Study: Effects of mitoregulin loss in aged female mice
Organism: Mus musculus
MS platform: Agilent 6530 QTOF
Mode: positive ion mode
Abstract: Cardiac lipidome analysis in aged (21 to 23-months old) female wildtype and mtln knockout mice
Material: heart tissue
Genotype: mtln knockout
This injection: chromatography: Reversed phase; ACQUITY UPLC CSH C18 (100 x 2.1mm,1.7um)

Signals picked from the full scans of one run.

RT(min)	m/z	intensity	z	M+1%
6.21	542.479	3.3e3	-	-
6.21	917.672	2.0e3	-	-
6.22	1682.113	2.2e4	1	133
6.22	1682.616	8.0e3	1	84
6.22	1256.343	7.0e3	2	168
6.22	1248.351	2.8e3	2	150
6.22	1664.629	2.0e3	-	-
6.22	427.378	2.0e3	-	-
6.22	766.541	1.9e3	-	-
6.23	770.514	7.8e3	1	55
6.23	1671.117	6.3e3	2	210
6.23	843.067	2.8e3	-	-
6.23	1150.807	2.2e3	1	81
6.23	1687.104	2.1e3	2	124
6.24	1592.070	1.4e4	1	102
6.24	902.576	1.1e4	1	55
6.24	885.551	2.0e3	-	-
6.25	812.527	2.2e4	1	50
6.25	841.563	8.5e3	2	108
6.25	1634.112	6.5e3	1	92
6.25	1610.112	5.8e3	1	104
6.25	931.689	3.6e3	1	66
6.25	1642.087	3.0e3	1	101
6.25	738.644	2.2e3	-	-
6.26	1614.061	2.7e3	1	90
6.28	784.500	3.7e3	1	60
6.28	1560.094	2.9e3	1	104
6.29	698.499	1.3e4	1	43
6.29	1511.030	2.5e3	1	112
6.30	768.570	4.8e3	1	53
6.30	464.446	2.4e3	1	36
6.31	920.538	8.4e3	1	63
6.31	1672.024	7.9e3	1	72
6.31	826.539	6.5e3	1	70
6.31	937.528	5.1e3	1	59
6.31	711.541	3.7e3	1	42
6.31	721.585	3.5e3	1	47
6.31	838.554	3.4e3	-	-
6.31	839.549	3.1e3	-	-
6.31	1622.103	2.9e3	1	100
6.31	752.528	2.8e3	1	54
6.32	870.515	1.2e4	1	55
6.32	1002.445	4.3e3	1	54
6.32	954.593	3.8e3	1	67
6.32	910.511	2.9e3	1	65
6.32	124.087	1.8e3	-	-
6.32	1694.008	1.8e3	1	70
6.34	914.543	1.0e4	1	70
6.34	940.576	9.1e3	1	66
6.34	707.382	7.1e3	1	54
6.34	863.455	3.9e3	-	-
6.34	834.052	3.4e3	-	-
6.34	864.447	2.5e3	-	-
6.34	798.560	1.8e3	1	66
6.35	886.517	4.1e3	1	84
6.35	899.518	2.0e3	-	-
6.35	526.364	2.0e3	-	-
6.35	958.569	1.7e3	1	67
6.35	879.415	1.7e3	1	66
6.36	1106.782	1.1e4	1	68
6.36	430.655	8.0e3	3	83
6.36	1289.942	4.6e3	1	89
6.36	786.544	3.3e3	1	50
6.36	369.601	1.9e3	3	52
6.36	121.051	1.9e3	-	-
6.37	778.538	1.7e4	1	45
6.37	417.329	2.6e3	1	28
6.38	878.571	7.6e3	1	51
6.38	906.600	3.8e3	-	-
6.38	539.917	3.0e3	-	-
6.38	848.580	2.6e3	1	56
6.38	692.524	2.1e3	1	48
6.39	1034.798	1.2e4	1	68
6.39	880.584	1.0e4	1	58
6.39	882.597	6.9e3	1	48
6.39	1640.070	2.7e3	1	89
6.39	345.603	2.6e3	3	73
6.39	813.548	2.6e3	-	-
6.41	850.250	1.8e3	-	-
6.42	1598.043	1.0e4	1	99
6.42	1568.069	8.9e3	1	86
6.42	875.627	5.9e3	1	57
6.42	889.641	4.9e3	1	63
6.42	1636.123	4.3e3	1	95
6.42	1544.069	4.2e3	1	94
6.42	826.491	3.6e3	1	59
6.42	1610.094	2.3e3	1	90
6.43	1612.129	1.3e4	1	100
6.43	1616.069	7.6e3	1	107
6.43	1586.113	6.5e3	1	105
6.43	768.556	3.7e3	1	49
6.43	1562.111	3.4e3	1	82
6.43	1608.074	2.8e3	1	63
6.43	715.572	2.5e3	1	54
6.43	1644.091	2.5e3	1	101
6.43	1663.140	1.8e3	1	73
6.44	837.619	1.9e4	1	52
6.44	719.569	1.9e4	-	-
6.44	419.314	7.0e3	2	48
6.44	1620.084	5.8e3	1	73
6.44	1590.062	2.5e3	1	114
6.44	1589.109	2.0e3	-	-
6.44	1642.065	1.9e3	-	-
6.45	738.514	1.0e4	1	40
6.45	1638.131	4.4e3	1	79
6.45	746.516	1.8e3	-	-
6.47	368.388	2.0e4	1	26
6.47	802.538	1.6e4	1	55
6.47	455.493	6.6e3	1	39
6.47	469.509	4.4e3	1	37
6.47	734.574	2.7e3	1	41
6.47	1624.109	2.3e3	1	91
6.47	829.055	2.2e3	-	-
6.47	818.063	1.8e3	-	-
6.48	870.536	2.9e3	1	57
6.48	1535.039	1.8e3	-	-
6.48	1553.072	1.7e3	1	79
6.49	854.568	1.8e4	1	48
6.49	813.561	3.1e3	-	-
6.49	824.579	2.9e3	1	51
6.49	847.582	1.9e3	-	-
6.50	840.556	1.2e4	1	52
6.50	846.577	3.1e3	1	55
6.50	240.151	2.0e3	-	-
6.50	754.456	2.0e3	1	59
6.51	747.518	1.1e4	1	45
6.51	575.504	7.3e3	1	51
6.51	760.571	4.8e3	1	45
6.51	826.587	3.6e3	-	-
6.51	681.366	3.0e3	-	-
6.51	771.499	2.0e3	-	-
6.52	698.391	2.3e4	1	54
6.52	718.539	3.5e3	-	-
6.52	817.054	2.4e3	-	-
6.52	1601.109	1.8e3	1	81
6.54	1588.120	5.0e3	1	80
6.54	1571.092	3.0e3	-	-
6.54	1593.071	2.1e3	-	-
6.54	1529.076	1.9e3	1	89
6.54	1551.080	1.8e3	1	78
6.55	750.511	6.6e3	1	51
6.55	810.535	6.6e3	-	-
6.55	850.595	5.9e3	1	52
6.55	1538.108	2.0e3	1	90
6.56	1564.126	1.1e4	1	95
6.56	895.660	1.0e4	1	55
6.56	836.559	8.1e3	-	-
6.56	821.543	7.7e3	-	-
6.56	862.516	2.8e3	1	68
6.56	794.064	2.7e3	1	28
6.56	902.538	1.7e3	1	49
6.56	1195.326	1.7e3	2	124
6.57	872.543	7.3e3	1	60
6.57	805.054	7.2e3	1	29
6.57	448.336	5.1e3	2	56
6.57	890.544	2.9e3	1	40
6.57	874.566	1.7e3	-	-
6.58	1463.030	5.9e3	1	95
6.58	889.529	5.3e3	-	-
6.60	954.446	4.0e3	1	52
6.60	681.478	4.0e3	-	-
6.60	682.464	2.1e3	-	-
6.61	754.560	9.3e3	1	55
6.61	746.519	6.5e3	-	-
6.61	726.533	4.3e3	1	49
6.61	982.660	2.2e3	1	68
6.61	703.457	1.9e3	1	52
6.61	1181.755	1.7e3	1	62
6.62	740.558	1.2e4	-	-
6.62	845.582	3.8e3	-	-
6.62	242.284	1.9e3	-	-
6.62	289.292	1.7e3	-	-
6.62	904.574	1.7e3	1	64
6.63	738.509	8.1e3	1	51
6.63	838.570	4.5e3	1	57
6.63	502.318	2.2e3	1	49
6.63	762.542	2.0e3	-	-
6.63	330.335	1.8e3	-	-
6.63	225.132	1.7e3	-	-
6.64	186.057	6.4e3	1	14
6.64	786.534	5.6e3	-	-
6.64	636.497	2.5e3	1	50
6.64	526.371	1.9e3	-	-
6.66	882.600	1.3e4	1	59
6.66	787.067	8.2e3	2	109
6.66	525.048	6.4e3	3	107
6.66	494.565	1.9e3	-	-
6.67	766.558	1.4e4	1	43
6.67	800.559	1.8e3	-	-
6.68	1034.798	1.3e4	1	70
6.68	426.323	7.0e3	2	52
6.68	896.542	3.8e3	-	-
6.68	345.606	2.2e3	-	-
6.69	851.635	2.0e4	1	57
6.69	858.599	1.2e4	1	51
6.69	1588.123	1.0e4	1	92
6.69	742.559	9.7e3	1	47
6.69	570.548	7.6e3	1	41
6.69	1531.112	4.9e3	-	-
6.69	1406.140	4.8e3	-	-
6.69	1582.091	4.6e3	1	131
6.69	1562.110	3.9e3	1	101
6.69	716.558	3.6e3	1	55
6.69	1231.329	3.6e3	-	-
6.69	1620.108	3.1e3	1	86
6.69	1595.091	2.2e3	-	-
6.70	1634.112	1.5e4	1	121
6.70	818.064	8.2e3	-	-
6.70	1548.111	7.5e3	1	89
6.70	1596.103	6.2e3	1	93
6.70	1570.092	4.9e3	1	97
6.70	926.573	4.7e3	1	58
6.70	907.689	4.6e3	-	-
6.70	1220.342	4.5e3	2	149
6.70	1600.120	3.7e3	-	-
6.71	1623.625	9.7e3	2	114
6.74	127.513	9.1e3	-	-
6.74	127.620	8.9e3	-	-
6.74	127.406	7.4e3	-	-
6.74	127.833	4.7e3	-	-
6.75	809.235	2.4e4	-	-
6.75	127.726	7.3e3	-	-
6.76	928.592	9.3e3	1	61
6.76	127.300	3.5e3	-	-
6.77	810.031	1.4e4	-	-
6.77	1546.091	6.0e3	1	100
6.80	1221.845	2.9e3	-	-
6.80	1625.631	2.4e3	2	114
6.81	1512.110	1.3e4	1	94
6.81	1623.124	5.3e3	-	-
6.81	952.590	3.4e3	-	-
6.81	1212.845	3.0e3	-	-
6.81	908.683	2.4e3	-	-
6.82	1636.122	1.2e4	1	88
6.82	1544.206	7.7e3	1	98
6.82	802.569	5.2e3	1	60
6.82	1634.616	4.4e3	1	86
6.82	1577.127	2.5e3	-	-
6.82	893.671	2.0e3	-	-
6.83	778.572	1.3e4	1	49
6.83	582.474	1.3e4	1	40
6.83	1636.629	6.9e3	2	153
6.83	1604.107	6.2e3	1	99
6.83	1210.815	4.3e3	1	73
6.83	1627.129	3.3e3	1	68
6.84	1660.127	8.3e3	1	129
6.84	936.620	5.2e3	1	66
6.84	1231.334	4.3e3	2	143
6.84	1535.147	4.1e3	1	100
6.84	1647.120	3.0e3	2	158
6.84	1602.124	2.3e3	1	94
6.84	1223.346	2.1e3	2	118
6.84	1225.359	1.7e3	2	99
6.86	844.529	1.4e4	1	56
6.86	742.572	7.1e3	1	46
6.86	1244.342	7.0e3	2	143
6.86	1660.629	3.1e3	1	97
6.86	1236.349	2.9e3	2	146
6.86	850.598	1.7e3	-	-
6.87	1668.146	9.4e3	-	-
6.87	746.514	7.9e3	1	53
6.87	812.580	7.6e3	-	-
6.87	737.640	7.2e3	-	-
6.87	841.563	6.5e3	2	79
6.87	760.624	5.0e3	1	47
6.87	846.551	4.4e3	-	-
6.87	1257.348	4.3e3	2	152
6.87	1686.131	2.7e3	1	102
6.87	725.557	2.6e3	1	53
6.87	843.580	2.5e3	2	82
6.87	1249.351	2.1e3	2	144
6.87	1270.849	2.1e3	-	-
6.87	728.525	2.0e3	-	-
6.87	823.089	2.0e3	-	-
6.88	870.542	9.1e3	1	57
6.88	1669.126	6.3e3	-	-
6.88	695.487	5.8e3	2	101
6.88	1644.125	5.5e3	-	-
6.88	831.071	3.7e3	-	-
6.88	376.298	3.6e3	2	59
6.88	815.556	2.6e3	-	-
6.88	824.608	2.5e3	1	61
6.88	896.542	2.4e3	-	-
6.88	716.562	2.2e3	-	-
6.88	256.177	2.1e3	-	-
6.88	922.556	1.9e3	-	-
6.88	1561.149	1.9e3	1	107
6.88	1690.120	1.7e3	1	98
6.89	130.159	2.3e4	1	9
6.89	751.583	2.0e4	-	-
6.89	752.575	1.6e4	1	34
6.89	1538.116	1.5e4	1	92
6.89	118.087	9.6e3	-	-
6.89	195.123	8.1e3	-	-
6.89	698.391	8.0e3	1	56
6.89	134.117	5.9e3	-	-
6.89	224.128	5.5e3	-	-
6.89	1672.091	3.3e3	-	-
6.89	186.057	2.6e3	-	-
6.89	222.113	2.5e3	-	-
6.89	344.228	2.1e3	-	-
6.90	754.544	1.2e4	1	40
6.90	609.327	8.2e3	1	50
6.90	239.149	7.2e3	-	-
6.90	787.066	6.5e3	1	61
6.90	818.589	6.1e3	1	46
6.90	288.290	4.7e3	-	-
6.90	525.048	4.2e3	3	130
6.90	789.538	3.0e3	-	-
6.90	283.176	2.6e3	-	-
6.90	151.097	2.6e3	-	-
6.90	194.118	2.4e3	-	-
6.90	316.321	2.2e3	-	-
6.90	338.341	1.8e3	-	-
6.90	432.240	1.8e3	-	-
6.92	735.538	1.6e4	1	19
6.92	796.577	4.7e3	1	58
6.92	368.388	3.7e3	-	-
6.92	1594.089	2.6e3	-	-
6.92	909.556	2.6e3	-	-
6.92	386.378	1.7e3	-	-
6.93	1596.099	2.2e4	1	108
6.93	569.333	1.4e4	1	51
6.93	1600.071	1.1e4	1	103
6.93	1619.116	4.6e3	1	72
6.93	1586.120	1.9e3	-	-
6.94	627.534	1.6e4	1	45
6.94	1514.113	1.4e4	1	97
6.94	787.538	1.1e4	-	-
6.94	1496.068	6.7e3	1	93
6.94	1517.109	3.5e3	-	-
6.94	869.670	2.0e3	-	-
6.95	851.626	8.1e3	1	50
6.95	1569.091	7.4e3	-	-
6.95	1551.051	7.3e3	1	50
6.95	865.641	6.5e3	1	80
6.95	781.559	2.6e3	-	-
6.95	624.417	2.4e3	-	-
6.96	1651.079	2.0e4	1	98
6.96	1568.126	1.8e4	-	-
6.96	1670.126	5.8e3	1	55
6.96	883.686	3.1e3	-	-
6.96	1120.797	2.9e3	1	72
6.97	766.872	1.2e4	-	-
6.97	560.903	3.5e3	2	80
6.97	101.256	2.3e3	-	-
6.99	840.575	1.3e4	1	52
6.99	623.503	2.0e3	-	-
7.00	930.605	4.5e3	1	55
7.00	1587.102	2.0e3	-	-
7.01	659.492	4.4e3	2	84
7.01	799.559	1.7e3	-	-
7.02	722.512	2.5e4	1	44
7.02	748.527	2.1e4	-	-
7.02	906.484	8.6e3	1	60
7.02	1595.107	4.0e3	-	-
7.02	740.543	3.9e3	-	-
7.02	1642.167	3.7e3	-	-
7.02	1677.097	2.6e3	1	106
7.02	800.572	1.7e3	-	-
7.03	1576.105	8.6e3	-	-
7.03	1594.130	6.7e3	-	-
7.03	1619.168	6.1e3	-	-
7.03	1577.067	3.9e3	-	-
7.03	818.580	3.8e3	1	54
7.03	736.577	3.4e3	-	-
7.03	1512.048	3.0e3	-	-
7.05	1513.054	6.6e3	-	-
7.05	754.572	3.6e3	1	59
7.05	596.488	3.1e3	1	41
7.05	1538.077	2.4e3	-	-
7.05	1627.103	1.9e3	-	-
7.06	774.545	1.0e4	-	-
7.06	1602.116	8.4e3	-	-
7.06	891.662	5.7e3	1	56
7.06	877.643	5.6e3	1	60
7.06	1622.129	4.9e3	1	87
7.06	1620.138	2.9e3	1	81
7.07	1522.088	1.8e4	1	93
7.07	880.591	1.8e4	1	51
7.07	1584.106	1.0e4	1	33
7.07	910.582	3.3e3	1	61
7.07	700.571	3.1e3	-	-
7.07	1643.173	1.8e3	1	62
7.08	1603.092	5.1e3	1	64
7.08	863.567	4.7e3	1	59
7.08	756.568	2.3e3	-	-
7.09	1490.112	1.7e3	1	81
7.11	751.556	9.7e3	-	-
7.11	1624.148	6.4e3	1	84
7.11	1563.093	1.8e3	-	-
7.12	760.920	2.4e4	-	-
7.12	1507.096	2.4e4	1	92
7.12	589.923	2.0e3	2	83
7.13	771.527	3.2e3	-	-
7.13	845.669	2.3e3	-	-
7.14	1538.109	3.2e3	-	-
7.14	770.062	2.4e3	-	-
7.14	1178.794	2.3e3	-	-
7.14	473.315	2.0e3	-	-
